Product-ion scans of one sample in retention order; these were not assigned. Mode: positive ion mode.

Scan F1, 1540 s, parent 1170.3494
Ion m/z:
492.183 503.527 516.346 737.007 823.674 824.740 877.886 895.898 908.738 921.653 939.116 963.892 1024.691 1025.620 1030.794 1050.595 1112.680 1135.889 1153.560
RA:
19 54 25 100 14 35 31 66 27 65 90 44 12 63 16 30 35 34 73

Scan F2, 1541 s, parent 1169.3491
Ion m/z:
426.429 519.451 532.297 631.923 786.001 808.786 830.000 905.389 982.890 1024.908 1034.544 1051.128 1051.743 1079.009 1083.755 1088.053 1096.050 1108.937 1112.242 1129.030 1151.574 1153.723
RA:
38 20 16 50 60 15 23 35 20 62 63 46 31 17 41 25 30 46 100 29 97 61

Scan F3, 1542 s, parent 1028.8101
Ion m/z:
466.222 504.443 522.505 683.614 746.637 764.772 792.667 845.839 884.587 943.732 946.722 960.544 968.933 969.829 970.994 983.880 984.846 993.869 996.839 998.807 1010.822 1012.160
RA:
6 45 16 7 38 100 9 10 9 6 17 7 30 43 9 9 15 6 6 29 30 10

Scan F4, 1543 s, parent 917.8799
Ion m/z:
268.301 338.307 367.334 368.337 605.602 606.605 618.596 917.881
RA:
5 10 100 4 41 3 2 30

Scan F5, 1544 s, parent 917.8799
Ion m/z:
605.888 618.628 899.892
RA:
100 3 19

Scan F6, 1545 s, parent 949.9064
Ion m/z:
268.295 605.652 606.289 931.791
RA:
4 100 37 2

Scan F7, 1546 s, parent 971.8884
Ion m/z:
634.781 840.990 896.034 940.021 940.994 953.996 955.124
RA:
3 5 3 100 40 5 3

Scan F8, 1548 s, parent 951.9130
Ion m/z:
132.066 184.074 268.301 269.305 338.307 339.310 340.314 399.360 400.363 401.366 605.601 606.604 607.608 951.917
RA:
3 4 7 6 15 16 5 79 100 38 20 72 71 8

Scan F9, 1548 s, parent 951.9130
Ion m/z:
268.277 269.303 399.366 400.370 401.356 605.633 606.649 607.621 933.853
RA:
3 3 50 68 25 30 100 95 4

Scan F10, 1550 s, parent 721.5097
Ion m/z:
184.145 364.354 381.685 397.378 437.302 464.362 491.575 580.813 591.678 592.476 595.667 597.709 618.448 623.603 632.994 636.281 661.789 663.648 689.632 703.068 703.790 704.585
RA:
71 10 14 100 28 24 18 16 10 11 13 16 11 22 9 11 22 71 17 27 99 10

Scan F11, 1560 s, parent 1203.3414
Ion m/z:
149.046 167.056 221.086 225.044 226.046 239.097 240.098 281.053 285.012 286.012 299.064 300.065 341.020 344.979 355.072 356.072 359.030 360.030 415.040 416.040 418.999 429.090
RA:
64 31 54 77 13 66 15 23 32 12 100 32 21 18 72 24 95 36 22 12 12 16

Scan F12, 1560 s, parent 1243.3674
Ion m/z:
582.530 599.282 615.511 621.320 622.232 640.311 802.435 863.692 864.491 895.709 902.786 904.560 922.584 923.995 924.727 960.877 1110.877 1183.922 1196.937 1224.082 1224.988 1226.149
RA:
14 15 15 19 29 16 14 19 23 11 13 56 66 33 17 14 11 28 18 21 100 67

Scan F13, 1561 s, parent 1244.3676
Ion m/z:
743.433 896.849 907.760 1102.938 1206.212 1210.097
RA:
74 29 43 60 100 26

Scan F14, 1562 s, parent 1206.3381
Ion m/z:
134.142 149.046 167.056 221.085 225.044 226.044 227.042 239.096 240.098 241.095 281.052 285.010 299.063 300.064 301.061 341.020 355.070 356.073 357.070 359.031 360.032 361.028
RA:
25 74 51 46 80 26 30 78 27 23 27 45 100 47 43 22 55 43 43 68 39 60

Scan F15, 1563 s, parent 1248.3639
Ion m/z:
655.563 700.320 839.967 873.026 949.780 950.761 1061.852 1097.952 1188.038 1209.994 1213.736 1229.925
RA:
22 100 9 36 33 31 39 42 67 8 21 55

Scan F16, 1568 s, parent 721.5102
Ion m/z:
183.960 397.297 437.153 463.326 465.494 492.492 493.475 520.459 533.438 581.530 589.346 595.343 597.571 605.248 635.739 661.478 662.719 663.638 675.643 679.463 702.706 703.651
RA:
47 67 53 24 42 25 29 49 18 23 25 49 35 20 21 80 40 46 21 21 94 100

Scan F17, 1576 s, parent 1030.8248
Ion m/z:
480.269 504.396 522.356 524.449 674.570 692.546 748.564 765.794 766.701 784.787 847.820 948.752 956.562 962.812 967.788 970.288 970.913 971.848 972.720 994.555 1000.881 1012.907
RA:
6 74 22 8 6 13 23 7 100 9 31 75 7 44 8 11 18 16 7 13 6 27

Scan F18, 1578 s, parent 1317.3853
Ion m/z:
686.276 791.747 812.193 958.871 1009.783 1184.691 1219.413 1225.830 1226.995 1229.535 1236.310 1256.952 1279.530 1297.331 1298.369 1299.042 1299.949
RA:
14 28 19 51 54 96 21 14 6 27 21 93 27 21 43 100 26

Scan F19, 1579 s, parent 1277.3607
Ion m/z:
267.049 281.040 282.058 283.170 325.147 326.091 341.014 343.010 355.021 356.151 357.149 369.261 429.011 430.036 431.133 503.160 504.191 505.155 577.399 579.131 1243.471 1245.154
RA:
10 57 15 9 8 7 29 15 81 40 18 8 100 41 20 51 12 11 7 9 13 9

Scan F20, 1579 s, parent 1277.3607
Ion m/z:
265.071 267.023 281.024 282.142 295.098 325.014 326.301 327.013 341.006 342.120 355.103 356.068 369.218 415.075 429.117 430.163 503.117 504.143 577.046 578.141 946.870 1243.369
RA:
7 8 52 16 6 7 5 9 41 9 100 42 9 5 71 48 47 41 6 7 5 5

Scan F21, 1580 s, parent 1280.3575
Ion m/z:
265.058 281.039 282.093 283.092 327.050 328.061 341.093 342.191 343.015 355.059 356.077 357.126 358.031 429.203 430.220 431.086 432.435 503.274 504.214 505.015 579.179 1246.185
RA:
14 49 36 13 16 15 17 24 24 100 44 53 14 61 44 57 21 34 27 65 18 13

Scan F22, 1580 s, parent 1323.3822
Ion m/z:
654.759 804.567 881.373 1151.043 1262.540 1264.057 1268.062 1305.859
RA:
24 25 16 13 100 14 16 16

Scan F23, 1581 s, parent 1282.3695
Ion m/z:
357.145 358.221 431.129 433.192
RA:
100 72 88 59

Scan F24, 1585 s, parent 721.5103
Ion m/z:
183.961 338.380 364.276 365.391 366.288 397.191 423.095 465.303 577.717 579.575 580.565 595.442 597.429 623.405 629.584 639.100 661.432 663.357 685.596 702.858 703.760 704.470
RA:
100 17 17 18 36 34 21 25 16 26 19 34 21 34 16 32 59 63 16 54 51 24

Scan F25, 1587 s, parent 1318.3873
Ion m/z:
504.366 594.627 788.748 826.302 900.600 920.583 976.700 987.436 989.778 1076.976 1227.167 1229.872 1231.544 1259.186 1259.839 1263.231 1267.849 1275.417 1281.959 1287.729 1301.187 1301.949
RA:
5 17 26 11 8 18 56 13 12 32 16 12 21 44 10 13 23 21 27 12 100 32

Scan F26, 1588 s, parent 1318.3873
Ion m/z:
300.343 538.629 606.509 719.588 728.521 739.917 792.929 858.196 960.038 1011.306 1022.257 1177.266 1179.175 1186.166 1202.950 1206.210 1218.188 1258.312 1268.155 1272.343 1300.084 1300.892
RA:
12 15 19 14 21 12 21 43 32 26 14 12 12 25 29 29 22 44 27 29 100 43

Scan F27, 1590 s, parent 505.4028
Ion m/z:
253.126 255.173 269.009 283.163 339.351 355.313 362.837 384.305 405.465 417.484 419.992 423.312 431.479 433.466 445.337 447.385 459.414 469.483 486.529 487.487 488.414 496.870
RA:
38 12 8 8 20 8 9 6 6 9 7 9 10 10 18 25 11 6 12 100 26 9

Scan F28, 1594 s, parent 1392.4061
Ion m/z:
656.175 1032.765 1204.911 1351.173 1375.048 1375.902
RA:
36 30 100 8 76 24

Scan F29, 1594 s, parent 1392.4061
Ion m/z:
717.650 792.798 932.795 1324.785 1332.129 1358.174 1369.214 1384.324
RA:
12 19 23 100 11 82 18 43

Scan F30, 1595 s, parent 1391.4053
Ion m/z:
440.127 578.528 729.478 871.691 956.925 1242.107 1331.384 1334.945 1344.951 1373.248 1374.278
RA:
31 15 28 72 23 49 37 100 70 21 75

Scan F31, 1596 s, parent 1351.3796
Ion m/z:
355.108 429.242 431.216 1017.870 1334.106
RA:
51 46 14 59 100

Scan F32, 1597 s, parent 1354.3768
Ion m/z:
431.138 523.340 653.013 732.887 876.509 968.754 1078.962 1238.037 1294.098 1308.324 1336.817
RA:
9 26 100 37 67 64 81 86 49 100 65

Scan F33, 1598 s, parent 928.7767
Ion m/z:
478.254 496.309 504.310 617.639 618.613 627.469 643.540 644.592 645.642 646.531 654.480 656.757 664.522 671.656 672.654 690.575 718.498 745.836 868.679 882.794 910.649 911.668
RA:
15 15 16 22 9 10 20 34 21 21 10 9 26 23 33 36 12 11 16 13 100 25

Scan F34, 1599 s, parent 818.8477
Ion m/z:
551.648 552.303 605.629
RA:
100 41 17

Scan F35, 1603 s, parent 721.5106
Ion m/z:
184.005 320.301 324.237 338.386 342.419 356.410 357.391 370.366 397.401 437.364 465.412 581.613 595.510 597.508 639.736 653.314 661.595 663.749 684.930 685.819 702.820 703.724
RA:
56 19 20 28 32 27 16 20 19 16 17 18 23 25 14 22 90 51 15 18 92 100

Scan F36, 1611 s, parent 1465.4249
Ion m/z:
873.632 904.626 1158.730 1211.887 1387.774 1401.201 1408.373 1434.289 1435.163
RA:
9 91 13 60 61 27 100 25 20

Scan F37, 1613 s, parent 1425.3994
Ion m/z:
355.124 355.978 386.041 429.110 848.294 850.761 989.119 1045.854 1363.741 1367.840 1379.564 1408.338 1409.069
RA:
61 11 16 40 34 10 100 51 29 41 27 61 8

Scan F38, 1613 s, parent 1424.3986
Ion m/z:
341.075 355.152 429.171 503.101 547.532 575.508 601.694 849.284 874.443 877.624 881.431 886.517 1111.393 1348.715 1364.361 1365.957 1389.146 1406.914 1415.208
RA:
35 16 24 30 4 15 14 100 15 80 10 21 17 8 11 14 21 37 2

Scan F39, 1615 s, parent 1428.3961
Ion m/z:
414.469 577.787 605.537 834.642 849.969 851.682 853.867 865.510 877.881 949.405 1153.148 1173.597 1347.204 1360.062 1366.398 1367.976 1368.920 1389.483 1410.166
RA:
12 31 13 23 19 100 12 20 57 33 13 26 15 9 4 20 67 10 30

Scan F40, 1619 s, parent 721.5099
Ion m/z:
184.137 310.976 351.367 356.412 363.694 366.454 397.340 437.302 443.498 557.937 573.605 581.574 590.547 597.373 639.171 660.618 661.538 663.573 687.975 702.725 703.692 704.658
RA:
31 10 12 10 9 24 19 15 7 8 10 9 15 11 18 11 27 31 8 29 100 7

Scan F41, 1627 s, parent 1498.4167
Ion m/z:
354.131 398.957 566.422 577.363 601.576 621.280 847.441 876.864 877.486 901.595 903.520 904.708 1113.873 1193.509 1242.872 1243.797 1449.267 1450.261 1451.083 1455.132 1480.225 1481.013
RA:
28 27 21 33 20 23 35 36 100 25 60 54 41 23 21 43 37 55 37 21 87 39

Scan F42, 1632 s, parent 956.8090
Ion m/z:
478.358 496.405 524.315 589.523 643.450 649.952 657.644 658.493 672.605 673.593 674.569 677.581 699.681 700.677 718.625 773.743 896.734 898.934 910.742 938.045 938.916 939.934
RA:
38 27 14 19 21 13 100 45 14 24 23 14 15 51 60 34 32 21 32 31 53 22

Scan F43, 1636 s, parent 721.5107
Ion m/z:
184.000 325.194 364.439 365.238 378.078 382.406 397.243 410.792 437.287 515.523 525.484 639.740 648.273 653.718 661.469 662.908 663.585 665.520 675.977 685.016 702.716 703.802
RA:
71 14 49 13 28 17 29 14 30 13 14 15 13 12 37 15 28 12 16 12 46 100

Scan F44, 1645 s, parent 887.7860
Ion m/z:
111.866 159.804 184.074 265.161 272.700 311.940 348.822 501.963 509.184 725.675 827.711 879.227
RA:
11 11 100 11 11 11 11 11 10 11 19 11

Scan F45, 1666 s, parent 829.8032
Ion m/z:
523.783 569.883 570.866 812.796
RA:
78 13 100 5

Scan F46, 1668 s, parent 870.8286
Ion m/z:
321.250 349.383 380.652 390.455 422.295 489.596 569.612 597.604 600.119 602.439 611.657 614.685 661.660 678.515 727.470 798.965 802.711 810.781 828.939 851.638 853.072 853.829
RA:
35 31 45 38 43 74 29 81 61 55 41 38 47 29 36 35 57 38 34 38 68 100

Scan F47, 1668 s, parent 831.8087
Ion m/z:
523.589 524.582 525.569 549.623 570.707 571.651 572.639 575.607 814.011 814.944
RA:
10 28 23 2 35 100 98 4 3 6

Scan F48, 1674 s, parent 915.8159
Ion m/z:
127.842 134.832 147.108 184.075 198.006 248.264 323.108 341.357 358.366 375.009 408.175 449.775 452.653 465.415 474.409 629.602 633.544 696.482 727.555 750.560 893.401
RA:
31 30 30 93 32 31 33 100 36 34 39 40 33 35 34 48 54 32 54 33 37

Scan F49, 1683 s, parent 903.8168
Ion m/z:
316.258 554.718 577.533 578.669 579.656 580.563 601.602 602.525 603.680 604.624 605.627 606.564 619.471 621.855 629.641 630.638 647.610 785.979 843.697 868.750 886.215 886.833
RA:
7 5 13 8 11 15 12 7 21 22 13 12 6 5 13 20 10 8 5 12 16 100

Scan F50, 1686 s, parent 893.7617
Ion m/z:
341.322 342.352 585.509 589.505 597.481 599.481 603.653 605.583 606.623 607.597 609.502 611.485 612.478 613.504 623.468 625.506 637.491 639.520 893.769
RA:
8 5 2 11 11 5 5 6 12 5 3 100 3 9 9 48 11 9 80

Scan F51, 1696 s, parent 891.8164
Ion m/z:
268.301 338.307 341.354 605.601
RA:
6 10 100 75

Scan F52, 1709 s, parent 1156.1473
Ion m/z:
268.302 269.305 338.308 339.311 605.603 606.606 607.609
RA:
10 2 25 7 100 66 5

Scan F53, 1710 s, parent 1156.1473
Ion m/z:
587.752 605.662 606.332 1138.148
RA:
3 100 72 13

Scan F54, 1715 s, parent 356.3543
Ion m/z:
88.102 173.176 269.007 296.314 312.293 356.349
RA:
5 7 23 4 1 100

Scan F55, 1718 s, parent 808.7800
Ion m/z:
509.493 521.572 522.679 523.445 535.524 537.491 549.558 551.635 563.485 583.793 625.661 626.633 666.593 667.696 684.812 748.541 749.549 750.626 773.988 790.731 791.718 808.771
RA:
19 5 6 4 38 56 17 5 13 5 19 8 5 7 4 12 100 44 7 14 10 56

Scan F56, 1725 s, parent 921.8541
Ion m/z:
341.376 345.306 563.468 579.790 593.422 594.424 599.946 601.608 606.588 620.349 621.576 629.794 634.543 635.699 637.560 639.577 651.745 665.659 794.004 855.605 903.949 904.768
RA:
40 25 32 52 33 29 27 31 22 43 32 22 42 33 100 74 58 41 20 19 73 45

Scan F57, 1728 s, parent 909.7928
Ion m/z:
597.548 599.531 601.557 603.552 605.569 625.572 627.543 628.247 629.565 631.580 653.561 655.597 909.802
RA:
5 13 3 8 13 83 93 2 6 2 22 4 100

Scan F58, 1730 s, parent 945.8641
Ion m/z:
576.525 589.715 590.562 592.584 603.654 604.567 617.698 618.562 631.570 632.601 645.632 646.665 659.672 660.678 661.685 673.785 674.668 885.806 910.792 927.849 928.923 945.874
RA:
5 5 7 3 11 24 19 27 13 27 32 77 6 8 4 4 6 8 4 7 49 100

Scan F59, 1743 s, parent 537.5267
Ion m/z:
113.122 123.091 127.157 137.176 141.081 151.122 155.166 169.130 179.170 183.220 221.172 225.195 239.290 253.188 263.309 281.290 282.314 291.301 297.228 504.273 519.548 520.257
RA:
10 16 17 6 19 5 25 24 8 8 4 36 22 8 29 100 13 7 42 6 9 9

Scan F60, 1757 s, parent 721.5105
Ion m/z:
184.127 185.085 292.221 382.430 397.287 435.478 437.320 443.533 581.180 597.714 601.632 605.410 639.241 653.305 658.965 660.682 661.576 663.647 676.711 685.884 702.729 703.697
RA:
100 17 16 19 28 24 17 26 15 24 33 16 23 15 17 15 41 59 15 18 35 74

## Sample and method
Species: Homo sapiens
Instrument: LTQ Orbitrap Velos
Sample: material: cells; strain: HEK293T; time: 48 h; treatment: viral protein NSP13 plasmid
Dataset: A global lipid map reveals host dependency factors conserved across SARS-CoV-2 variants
